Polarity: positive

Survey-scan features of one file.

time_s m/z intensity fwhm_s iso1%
1060 920.718 1.3e1 3 -
1060 484.493 1.2e1 5 -
1060 634.870 2.9e1 4 -
1060 661.635 2.5e1 4 -
1060 401.945 2.4e1 7 -
1060 586.528 2.3e1 6 -
1060 723.753 1.7e1 5 -
1060 543.460 1.4e1 4 -
1061 650.652 5.1e1 8 -
1061 590.560 5.1e1 3 -
1061 799.703 2.8e1 8 71
1061 520.501 2.1e1 8 -
1061 555.563 2.1e1 8 -
1061 601.555 2.1e1 6 -
1061 498.518 1.4e1 5 -
1061 874.777 8.8e0 4 -
1061 564.549 4.3e1 9 -
1061 566.894 3.3e1 4 -
1061 546.511 2.8e1 4 -
1061 551.545 2.1e1 6 -
1061 130.089 9.1e0 3 -
1062 610.635 4.9e1 5 -
1062 578.565 4.7e1 7 -
1062 362.926 4.7e1 3 -
1062 567.572 4.2e1 5 -
1062 540.542 3.9e1 5 -
1062 562.538 3.5e1 7 -
1062 587.517 3.4e1 8 -
1062 609.462 3.4e1 3 -
1062 658.614 3.4e1 4 -
1062 654.603 2.9e1 5 -
1062 129.993 2.7e1 4 -
1062 575.540 2.6e1 4 -
1062 616.577 3.9e1 7 -
1062 560.518 3.1e1 4 -
1062 615.565 2.8e1 2 -
1062 681.658 2.8e1 5 -
1062 558.507 2.1e1 11 -
1063 638.623 4.0e1 5 -
1063 563.532 3.4e1 10 -
